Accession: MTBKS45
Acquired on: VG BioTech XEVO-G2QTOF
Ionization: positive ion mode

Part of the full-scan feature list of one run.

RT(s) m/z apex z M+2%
709 429.238 8.8e2 - -
710 101.071 9.1e2 - -
711 273.171 9.1e2 - -
711 271.189 9.4e2 - -
712 279.094 7.6e2 - -
712 245.119 8.3e2 - -
713 375.214 6.9e2 - -
714 273.168 7.9e2 - -
715 287.162 9.8e2 - -
715 245.116 7.8e2 - -
716 279.094 8.3e2 - -
717 375.216 7.1e2 - -
718 279.091 8.2e2 - -
719 375.215 7.1e2 - -
720 271.188 9.6e2 1 -
720 271.190 8.9e2 - -
721 457.273 9.5e2 - -
721 375.219 7.5e2 - -
723 287.165 8.5e2 - -
723 338.343 8.4e3 1 5
725 271.189 9.3e2 - -
725 375.215 8.0e2 - -
726 279.094 8.8e2 - -
727 271.189 1.0e3 - -
728 273.168 9.6e2 - -
730 271.186 8.3e2 - -
731 245.116 8.9e2 - -
731 229.142 7.7e2 - -
731 287.162 8.9e2 - -
732 429.237 8.3e2 1 -
732 287.165 9.6e2 - -
732 273.168 8.6e2 - -
733 271.189 1.0e3 - -
736 233.079 7.8e2 - -
737 287.162 1.0e3 - -
738 245.116 7.2e2 - -
739 279.094 8.1e2 - -
741 631.108 1.1e3 - -
742 610.185 1.5e3 - -
742 631.113 1.2e3 1 62
742 624.199 8.6e2 - -
742 611.187 8.2e2 - -
743 273.168 9.3e2 - -
743 215.126 7.4e2 - -
743 610.191 8.4e2 - -
743 279.091 7.0e2 - -
743 245.114 6.9e2 - -
745 375.213 7.5e2 - -
745 215.127 7.0e2 - -
746 245.112 7.7e2 - -
747 271.188 9.8e2 - -
748 279.098 7.5e2 - -
750 245.116 7.6e2 - -
750 287.165 9.1e2 - -
750 273.169 7.1e2 1 -
751 279.094 7.1e2 1 -
751 101.071 9.7e2 - -
752 273.167 8.7e2 - -
754 232.015 1.6e3 1 56
755 144.982 6.3e3 1 -
755 190.988 9.4e2 - -
755 103.956 1.1e3 - -
755 204.020 8.7e2 - -
755 273.166 7.9e2 - -
755 146.980 3.1e3 - -
756 287.159 7.7e2 - -
756 182.190 8.0e2 - -
757 234.014 6.8e2 - -
757 112.087 9.8e2 - -
757 273.169 9.8e2 - -
758 229.142 7.5e2 - -
758 271.189 1.4e3 - -
758 245.118 7.3e2 - -
760 287.163 1.0e3 - -
762 375.214 8.9e2 - -
762 273.166 6.9e2 - -
763 274.874 8.4e2 - -
764 206.887 9.5e2 - -
765 290.848 7.9e2 - -
765 429.240 7.7e2 - -
765 279.096 8.4e2 - -
765 368.301 8.9e2 1 -
765 122.925 1.1e3 - -
766 284.911 7.4e2 - -
767 184.986 3.6e4 1 42
767 140.996 1.0e4 - -
767 143.960 8.1e3 1 35
767 139.988 7.9e3 - -
767 142.992 4.5e3 1 -
767 144.983 3.4e3 - -
767 141.984 3.3e3 - -
767 113.017 2.6e3 - -
767 188.980 2.5e3 - -
767 291.892 1.4e3 - -
767 146.982 1.4e3 - -
767 190.980 9.3e2 - -
767 99.969 8.4e2 - -
767 104.107 1.8e3 - -
767 196.064 1.5e3 - -
767 223.990 4.2e3 - -
767 302.899 1.7e3 - -
767 291.890 2.4e3 - -
767 131.534 1.5e3 - -
767 293.887 1.3e3 - -
767 156.991 7.6e2 - -
767 111.020 3.9e4 - -
767 112.018 1.8e4 - -
767 111.522 6.0e3 - -
767 130.050 1.4e3 - -
767 181.990 1.0e3 - -
767 112.519 2.7e3 - -
767 175.120 2.2e3 1 -
767 299.892 1.5e3 - -
767 289.890 1.2e3 - -
767 154.967 1.2e3 - -
767 114.017 9.3e2 - -
767 304.893 9.2e2 - -
767 109.522 7.2e2 - -
767 201.978 7.1e2 - -
768 153.960 8.8e2 - -
768 224.991 8.5e2 - -
768 306.893 7.9e2 - -
768 182.963 3.9e3 1 -
768 195.994 1.3e3 1 -
768 100.510 1.0e3 - -
768 178.992 1.0e3 - -
768 137.965 8.2e2 - -
768 148.971 7.4e2 - -
768 299.892 1.6e3 - -
768 149.988 7.1e2 - -
768 258.888 9.0e2 - -
768 270.889 8.6e2 - -
768 146.978 7.8e2 - -
768 303.886 1.1e3 - -
769 186.957 4.8e3 1 -
769 183.989 8.0e2 - -
769 287.889 7.8e2 - -
769 199.990 1.1e3 - -
769 153.958 7.4e2 - -
769 126.972 6.8e2 1 -
770 137.988 1.4e3 - -
771 258.891 7.8e2 - -
771 110.020 1.5e4 - -
771 130.967 3.3e3 1 -
771 287.892 8.3e2 - -
771 199.976 8.8e2 - -
771 128.951 1.7e3 - -
771 169.978 1.1e3 - -
772 300.897 1.7e3 1 12
772 182.986 7.8e3 - -
772 328.893 1.1e3 - -
772 158.962 1.2e4 - -
772 199.987 1.6e3 - -
772 109.022 1.2e3 - -
772 110.521 2.3e3 - -
772 154.991 4.1e3 - -
773 172.957 1.7e3 - -
773 156.967 1.1e3 - -
773 203.974 7.1e2 - -
773 176.960 6.8e2 - -
774 203.971 7.1e2 - -
774 197.980 7.0e2 - -
774 199.977 6.0e3 1 30
774 217.987 7.6e2 - -
774 183.985 7.7e2 - -
774 275.889 1.6e3 - -
774 156.964 9.8e2 - -
774 159.969 1.4e3 - -
774 182.963 9.0e2 - -
775 147.971 2.6e3 - -
775 142.961 7.8e2 - -
775 186.983 6.8e2 - -
775 171.994 1.4e3 - -
775 126.972 8.3e2 - -
776 159.967 1.6e3 - -
776 139.964 8.6e2 - -
776 113.964 4.3e3 - -
776 258.887 1.5e3 - -
776 141.959 1.0e4 - -
776 183.988 9.6e2 - -
778 287.890 1.5e3 - -
778 200.996 7.2e2 - -
778 142.964 6.9e2 - -
781 159.968 1.3e3 - -
782 159.964 1.1e3 - -
782 159.968 1.2e3 - -
784 128.949 8.5e2 - -
787 159.965 8.8e2 - -
787 182.963 7.2e2 - -
792 159.969 1.3e3 - -
812 135.945 7.0e2 - -
812 159.969 1.4e3 - -
813 182.986 7.1e2 1 -
816 182.986 6.9e2 1 -
828 159.973 8.3e2 - -
832 186.957 8.4e2 - -
841 159.969 9.2e2 - -
862 159.968 7.0e2 1 22
873 159.969 6.8e2 - -
